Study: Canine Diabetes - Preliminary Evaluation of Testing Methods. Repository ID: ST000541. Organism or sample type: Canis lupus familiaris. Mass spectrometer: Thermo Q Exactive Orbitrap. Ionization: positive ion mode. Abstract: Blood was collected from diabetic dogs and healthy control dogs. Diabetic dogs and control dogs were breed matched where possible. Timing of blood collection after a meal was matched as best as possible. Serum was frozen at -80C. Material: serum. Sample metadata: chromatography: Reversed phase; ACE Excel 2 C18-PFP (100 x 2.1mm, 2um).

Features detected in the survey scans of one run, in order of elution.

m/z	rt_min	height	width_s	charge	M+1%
173.1646	1.07	6.7e5	3	-	-
125.0709	1.07	5.1e5	4	-	-
106.0499	1.07	2.8e5	3	-	-
129.0258	1.07	2.6e5	3	-	-
137.5334	1.07	2.0e5	3	-	-
90.9766	1.07	1.6e5	12	-	-
262.1027	1.07	1.2e5	3	-	-
123.0258	1.07	1.1e5	3	-	-
121.0722	1.07	1.0e5	3	-	-
152.9467	1.07	7.7e4	13	-	-
186.0612	1.07	7.6e4	3	-	-
178.0528	1.08	6.0e5	4	1	6
98.5120	1.08	5.9e5	3	-	-
220.0487	1.08	5.0e5	4	-	-
167.0292	1.08	4.5e5	3	-	-
193.0284	1.08	4.2e5	3	-	-
105.5361	1.08	3.0e5	3	-	-
190.1071	1.08	2.8e5	3	-	-
108.5404	1.08	2.7e5	3	-	-
145.0344	1.08	2.2e5	6	-	-
126.0255	1.08	2.1e5	2	-	-
158.0445	1.08	2.1e5	6	-	-
170.0419	1.08	2.0e5	3	-	-
131.5335	1.08	1.9e5	3	-	-
155.0463	1.08	1.8e5	2	-	-
193.9870	1.08	1.5e5	4	-	-
217.0028	1.08	1.5e5	3	-	-
154.9899	1.08	9.0e4	7	-	-
226.1182	1.10	8.2e5	3	-	-
295.0951	1.10	5.6e5	4	-	-
126.0661	1.10	4.8e5	8	-	-
249.1072	1.10	4.5e5	4	-	-
197.0528	1.10	3.2e5	3	-	-
183.0485	1.10	1.6e5	4	-	-
197.0890	1.11	2.5e5	2	-	-
113.0960	1.11	1.1e5	21	-	-
162.0500	1.12	5.9e5	4	-	-
235.1647	1.12	5.3e5	3	-	-
319.1169	1.12	5.3e5	3	-	-
131.1175	1.12	4.8e5	3	-	-
218.0104	1.12	4.1e5	4	-	-
73.0778	1.12	2.5e5	3	-	-
273.1108	1.12	2.2e5	3	-	-
162.0756	1.12	1.4e5	6	-	-
101.0598	1.13	9.1e5	3	-	-
109.5207	1.13	4.3e5	3	-	-
100.0753	1.13	2.6e5	4	-	-
126.9982	1.13	2.4e5	5	-	-
134.9865	1.13	2.1e5	6	-	-
239.0996	1.15	3.6e5	2	-	-
205.0016	1.15	2.0e5	3	-	-
143.0317	1.15	2.0e5	2	-	-
88.0870	1.15	1.7e5	3	-	-
125.0024	1.15	1.7e5	6	-	-
168.0763	1.15	9.8e4	6	-	-
86.0600	1.16	3.5e5	4	-	-
74.0965	1.16	2.1e5	3	-	-
92.5222	1.16	2.0e5	4	-	-
185.0919	1.16	9.8e4	5	-	-
121.0318	1.17	1.7e5	11	-	-
152.0219	1.17	1.1e5	19	-	-
133.0495	1.18	7.7e5	3	-	-
198.0869	1.18	2.4e5	2	-	-
160.0601	1.18	1.2e5	4	-	-
110.0123	1.20	9.0e5	3	-	-
155.0281	1.20	8.6e5	3	-	-
119.5193	1.20	5.7e5	3	-	-
76.0393	1.20	5.7e5	3	-	-
142.0861	1.20	5.6e5	3	-	-
190.9632	1.20	5.2e5	5	-	-
219.0170	1.20	5.2e5	3	-	-
100.0392	1.20	3.9e5	24	-	-
129.0657	1.20	2.7e5	3	-	-
188.0913	1.20	2.7e5	4	-	-
179.0126	1.20	2.3e5	5	-	-
237.0533	1.20	2.1e5	3	-	-
185.9841	1.20	2.0e5	4	-	-
162.0757	1.20	2.0e5	4	-	-
132.5224	1.20	2.0e5	2	-	-
132.0253	1.20	1.8e5	4	-	-
140.9870	1.20	1.2e5	5	-	-
108.0204	1.20	1.0e5	5	-	-
195.0323	1.20	9.7e4	5	-	-
112.0281	1.20	9.3e4	5	-	-
207.0075	1.20	8.3e4	5	-	-
155.5298	1.20	7.4e4	3	-	-
152.0016	1.21	7.9e5	5	-	-
153.0135	1.21	7.2e5	5	-	-
174.0757	1.21	7.1e5	3	-	-
315.0181	1.21	6.6e5	3	-	-
146.9962	1.21	6.4e5	5	-	-
115.5301	1.21	6.1e5	5	-	-
128.9857	1.21	6.0e5	5	-	-
165.0067	1.21	5.3e5	5	-	-
112.5257	1.21	4.7e5	5	-	-
203.1133	1.21	3.8e5	3	-	-
265.0224	1.21	3.8e5	4	-	-
131.0273	1.21	3.6e5	3	-	-
237.0275	1.21	3.4e5	3	-	-
124.0336	1.21	3.1e5	4	-	-
177.0241	1.21	3.1e5	4	1	15
201.0065	1.21	3.0e5	3	-	-
225.0343	1.21	2.9e5	4	-	-
104.0220	1.21	2.8e5	5	-	-
85.5097	1.21	2.7e5	5	-	-
110.9752	1.21	2.4e5	5	-	-
159.0136	1.21	2.4e5	4	-	-
128.5247	1.21	2.2e5	3	-	-
152.0679	1.21	2.1e5	3	-	-
181.0083	1.21	2.0e5	5	-	-
171.0240	1.21	1.9e5	4	-	-
116.5283	1.21	1.9e5	3	-	-
251.0334	1.21	1.8e5	3	-	-
275.0080	1.21	1.8e5	3	-	-
97.9913	1.21	1.8e5	17	-	-
220.9963	1.21	1.6e5	5	-	-
92.0257	1.21	1.5e5	4	-	-
194.0399	1.21	1.5e5	4	-	-
244.9628	1.21	1.4e5	5	-	-
230.9820	1.21	1.4e5	5	-	-
83.0069	1.21	1.4e5	4	-	-
100.5099	1.21	1.3e5	5	-	-
226.0376	1.21	1.3e5	3	-	-
91.0389	1.21	1.3e5	3	-	-
207.9659	1.21	1.2e5	5	-	-
231.9884	1.21	1.2e5	4	-	-
111.0201	1.21	1.1e5	4	-	-
205.9870	1.21	1.1e5	3	-	-
211.0384	1.21	1.1e5	4	-	-
247.0159	1.21	1.0e5	3	-	-
212.9452	1.21	1.0e5	4	-	-
163.0027	1.21	9.6e4	5	-	-
178.9838	1.21	9.5e4	4	-	-
107.0396	1.21	9.2e4	4	-	-
226.9868	1.21	8.9e4	4	-	-
95.0167	1.21	8.6e4	4	-	-
124.0147	1.21	8.4e4	5	-	-
226.0550	1.21	8.3e4	6	-	-
101.0309	1.21	8.1e4	4	-	-
200.0399	1.21	8.0e4	3	-	-
176.0294	1.22	7.1e5	5	1	9
113.9636	1.22	7.1e5	387	-	-
98.5120	1.22	5.6e5	5	-	-
216.0175	1.22	5.3e5	5	-	-
187.1073	1.22	3.3e5	4	-	-
99.5122	1.22	2.6e5	4	-	-
242.9971	1.22	2.5e5	4	-	-
126.5363	1.22	2.2e5	4	-	-
236.0945	1.22	1.7e5	3	-	-
151.0179	1.22	1.6e5	5	-	-
106.5247	1.22	1.6e5	4	-	-
174.0338	1.22	1.5e5	5	-	-
131.9740	1.22	1.5e5	63	-	-
196.9730	1.22	1.3e5	4	-	-
131.9297	1.22	1.0e5	39	-	-
240.9993	1.22	9.6e4	4	-	-
267.9788	1.22	8.3e4	4	-	-
161.0023	1.22	8.2e4	6	-	-
115.5265	1.22	8.2e4	4	-	-
214.9833	1.22	7.3e4	4	-	-
156.1016	1.24	7.3e5	3	-	-
156.0629	1.24	4.2e5	3	-	-
262.1277	1.24	2.8e5	3	-	-
134.1173	1.24	1.9e5	5	-	-
170.9765	1.24	1.7e5	5	-	-
188.9867	1.24	1.4e5	5	-	-
202.0286	1.24	1.0e5	5	-	-
128.9507	1.24	8.6e4	7	-	-
110.0712	1.24	8.5e4	4	-	-
132.1017	1.25	4.0e5	3	-	-
244.1108	1.25	2.4e5	3	-	-
242.1604	1.25	1.9e5	4	-	-
212.0037	1.25	1.6e5	4	-	-
222.0869	1.25	8.6e4	2	-	-
102.0913	1.26	5.7e5	4	-	-
88.0392	1.26	5.7e5	3	-	-
159.0761	1.26	3.4e5	4	-	-
84.0807	1.26	1.6e5	4	-	-
246.1442	1.26	7.7e4	5	-	-
126.0550	1.26	7.5e4	7	-	-
157.0969	1.28	3.1e5	4	-	-
167.0369	1.28	2.1e5	3	-	-
100.0289	1.28	1.7e5	53	-	-
183.9883	1.28	1.3e5	80	-	-
126.0912	1.28	1.2e5	3	-	-
117.0170	1.28	1.2e5	3	-	-
130.0497	1.29	6.2e5	4	-	-
172.0601	1.29	5.7e5	3	-	-
134.5337	1.29	5.0e5	3	-	-
143.5390	1.29	3.9e5	3	-	-
132.0310	1.29	3.5e5	3	-	-
123.0258	1.29	2.2e5	5	-	-
234.1442	1.29	1.7e5	3	-	-
186.0982	1.29	1.2e5	3	-	-
88.5208	1.29	9.9e4	58	-	-
273.0386	1.29	9.3e4	3	-	-
138.0544	1.29	8.9e4	7	-	-
185.0229	1.29	7.9e4	31	-	-
155.0812	1.30	9.7e5	3	-	-
86.0600	1.30	5.4e5	7	-	-
150.0140	1.30	4.0e5	9	-	-
162.9972	1.30	1.4e5	34	-	-
151.0347	1.30	1.4e5	57	-	-
102.0338	1.32	9.7e5	11	-	-
259.0918	1.32	5.9e5	3	-	-
194.0478	1.32	4.3e5	4	-	-
212.1388	1.32	2.5e5	3	-	-
120.5363	1.32	1.7e5	3	-	-
145.0349	1.32	1.5e5	22	-	-
82.5371	1.32	1.3e5	11	-	-
102.5354	1.32	9.0e4	11	-	-
108.0419	1.32	9.0e4	5	-	-
139.0178	1.32	7.6e4	4	-	-
148.0600	1.33	2.7e5	4	-	-
202.0503	1.33	1.7e5	3	-	-
139.0300	1.33	1.2e5	3	-	-
227.0858	1.33	8.4e4	3	-	-
111.0552	1.35	2.2e5	4	-	-
140.0454	1.35	1.4e5	3	-	-
121.0719	1.35	1.2e5	24	-	-
158.1173	1.35	8.9e4	5	-	-
245.1488	1.35	8.3e4	3	-	-
110.0600	1.36	1.5e5	5	-	-
240.0708	1.36	9.2e4	11	-	-
246.1439	1.36	8.0e4	3	-	-
146.0447	1.37	9.6e5	4	1	5
113.0344	1.37	8.7e5	3	-	-
247.0917	1.37	6.2e5	4	-	-
172.5416	1.37	3.0e5	4	-	-
205.0335	1.37	1.2e5	10	-	-
126.0259	1.37	9.4e4	3	-	-
177.0392	1.37	8.9e4	8	-	-
131.0234	1.37	7.7e4	3	-	-
269.0737	1.39	7.9e5	3	-	-
129.0657	1.39	7.8e5	4	-	-
198.0867	1.39	2.1e5	3	-	-
168.0260	1.39	9.9e4	4	-	-
172.9771	1.39	7.6e4	62	-	-
188.0346	1.40	5.1e5	4	-	-
170.0243	1.40	3.9e5	6	-	-
74.0232	1.40	2.2e5	4	-	-
79.5195	1.40	1.7e5	57	-	-
194.0222	1.40	1.4e5	4	-	-
249.9824	1.40	1.4e5	4	-	-
313.0998	1.40	8.2e4	4	-	-
168.0652	1.40	8.2e4	4	-	-
123.0439	1.40	7.4e4	24	-	-
88.0337	1.40	7.3e4	3	-	-
234.0101	1.41	4.3e5	4	1	9
152.0700	1.41	1.9e5	5	-	-
142.9619	1.41	1.5e5	25	-	-
91.0243	1.41	1.4e5	63	-	-
141.9777	1.41	9.5e4	73	-	-
135.0437	1.41	8.3e4	5	-	-
174.0754	1.42	1.1e5	5	-	-
209.0552	1.44	4.0e5	4	-	-
155.0446	1.44	1.9e5	3	-	-
162.5282	1.44	1.9e5	4	-	-
183.0418	1.44	1.8e5	4	-	-
170.5144	1.44	1.7e5	4	-	-
186.0687	1.44	1.7e5	4	-	-
329.0286	1.44	1.6e5	3	-	-
179.0449	1.44	1.2e5	4	-	-
160.0254	1.44	1.2e5	4	-	-
345.0007	1.44	8.1e4	3	-	-
131.0450	1.45	3.9e5	4	-	-
229.1177	1.45	2.2e5	6	-	-
176.0552	1.45	2.0e5	4	-	-
136.0615	1.45	1.8e5	4	-	-
148.0183	1.45	1.7e5	59	-	-
172.0351	1.45	1.3e5	3	-	-
153.9555	1.45	1.1e5	74	-	-
134.0451	1.45	7.3e4	8	-	-
206.1018	1.47	1.6e5	4	-	-
188.0914	1.47	9.4e4	4	-	-
267.1544	1.48	3.9e5	3	-	-
179.1387	1.48	2.4e5	5	-	-
72.0806	1.48	1.8e5	6	-	-
107.0702	1.48	1.6e5	4	-	-
124.0967	1.48	1.5e5	4	-	-
174.0386	1.48	1.5e5	4	-	-
212.1025	1.48	1.4e5	5	-	-
135.0784	1.48	1.0e5	4	-	-
129.0519	1.49	6.8e5	4	-	-
150.0774	1.49	8.9e4	3	-	-
152.9468	1.49	7.6e4	19	-	-
187.0709	1.51	1.0e5	4	-	-
159.0761	1.52	3.0e5	3	-	-
131.0338	1.52	2.3e5	4	-	-
90.9766	1.52	1.7e5	58	-	-
123.5178	1.52	9.8e4	3	-	-
137.0266	1.54	5.3e5	4	-	-
119.0161	1.54	1.1e5	4	-	-
159.0082	1.54	1.1e5	4	-	-
157.0968	1.54	1.0e5	4	-	-
181.0523	1.55	1.4e5	4	-	-
154.0973	1.55	1.1e5	4	-	-
178.0859	1.55	8.7e4	5	-	-
100.0327	1.56	3.7e5	59	-	-
112.0868	1.56	3.1e5	4	-	-
88.5248	1.56	1.5e5	59	-	-
176.0131	1.56	7.8e4	57	-	-
569.1804	1.58	7.4e5	4	1	22
144.1016	1.58	4.4e5	5	-	-
293.0762	1.58	3.4e5	4	-	-
413.1628	1.58	2.3e5	5	1	28
111.0391	1.58	2.3e5	6	-	-
143.0579	1.58	2.0e5	4	-	-
108.5363	1.58	1.7e5	6	-	-
320.1079	1.58	1.6e5	4	-	-
70.0652	1.58	1.4e5	4	-	-
302.0973	1.58	1.2e5	4	-	-
186.0468	1.58	1.2e5	4	-	-
429.6244	1.58	1.2e5	3	-	-
81.0445	1.58	9.7e4	4	-	-
184.0712	1.58	8.7e4	4	-	-
312.0586	1.58	8.3e4	4	-	-
257.0993	1.58	8.0e4	4	-	-
124.0630	1.59	8.8e5	4	1	7
169.0604	1.59	7.5e5	5	1	7
358.0550	1.59	4.1e5	4	1	12
171.0397	1.59	1.3e5	4	-	-
138.0549	1.59	1.2e5	6	-	-
125.0708	1.59	1.1e5	4	-	-
90.0197	1.59	1.0e5	34	-	-
374.0262	1.59	9.6e4	4	-	-
269.1008	1.59	9.4e4	3	-	-
391.1813	1.59	7.6e4	4	-	-
133.0494	1.59	7.4e4	27	-	-
186.0757	1.59	7.3e4	5	-	-
517.1882	1.60	6.5e5	3	1	27
217.1290	1.60	2.1e5	5	-	-
539.1697	1.60	2.1e5	3	-	-
263.1710	1.60	1.4e5	4	-	-
116.5283	1.60	1.2e5	5	-	-
157.0467	1.60	9.0e4	5	-	-
419.1868	1.60	8.3e4	3	-	-
190.0020	1.60	7.8e4	59	-	-
266.0739	1.61	1.6e5	3	-	-
259.1282	1.61	8.1e4	5	-	-
131.0337	1.64	5.5e5	4	-	-
123.5177	1.64	2.0e5	4	-	-
135.0256	1.64	1.5e5	4	-	-
174.1121	1.64	1.1e5	5	-	-
114.5125	1.64	7.6e4	5	-	-
167.0924	1.65	7.5e5	4	1	8
158.1173	1.65	2.7e5	5	1	10
168.0146	1.65	1.3e5	4	-	-
126.0204	1.65	1.1e5	5	-	-
115.0465	1.65	1.1e5	4	-	-
106.0413	1.65	1.1e5	4	-	-
175.0274	1.65	9.2e4	4	-	-
111.0916	1.67	2.2e5	4	-	-
149.0813	1.67	1.6e5	5	-	-
171.0760	1.67	1.1e5	4	-	-
118.0498	1.68	3.2e5	5	-	-
160.9719	1.68	1.0e5	80	-	-
140.0313	1.68	8.5e4	4	-	-
155.0812	1.70	2.9e5	4	-	-
269.1236	1.70	1.5e5	5	-	-
199.1045	1.70	1.2e5	4	-	-
125.0319	1.71	1.7e5	4	-	-
260.0870	1.73	1.5e5	4	-	-
128.0454	1.73	1.0e5	5	-	-
172.0398	1.74	5.0e5	5	1	5
146.1173	1.74	2.5e5	5	-	-
120.0654	1.74	2.3e5	5	-	-
130.0336	1.74	2.2e5	3	-	-
195.1157	1.74	1.9e5	5	-	-
184.0576	1.74	1.8e5	5	-	-
121.0719	1.76	2.0e5	11	-	-
89.0710	1.76	8.9e4	5	-	-
116.1070	1.76	7.5e4	18	-	-
132.1018	1.76	7.3e4	6	-	-
143.1176	1.77	9.5e5	8	1	8
189.1229	1.77	1.6e5	4	-	-
153.5464	1.78	2.9e5	4	-	-
226.1279	1.78	2.5e5	4	-	-
144.5410	1.78	1.7e5	3	-	-
231.0833	1.80	5.9e5	4	-	-
258.1078	1.80	4.8e5	4	-	-
148.0965	1.80	3.6e5	5	-	-
114.0206	1.80	3.1e5	5	-	-
125.5285	1.80	2.8e5	5	-	-
115.0390	1.80	2.0e5	84	-	-
201.0866	1.80	1.4e5	4	-	-
343.0442	1.80	1.2e5	3	-	-
156.0653	1.80	1.1e5	5	-	-
227.9975	1.80	1.0e5	4	-	-
175.1072	1.80	9.4e4	4	-	-
176.1277	1.80	8.5e4	5	-	-
143.5390	1.81	8.5e5	4	-	-
84.0443	1.81	7.7e5	5	-	-
208.0633	1.81	6.8e5	5	1	7
229.9741	1.81	6.7e5	5	1	8
123.0258	1.81	6.5e5	5	-	-
178.5415	1.81	5.8e5	3	-	-
100.0231	1.81	5.7e5	5	-	-
109.0284	1.81	5.6e5	5	-	-
111.5311	1.81	5.3e5	5	-	-
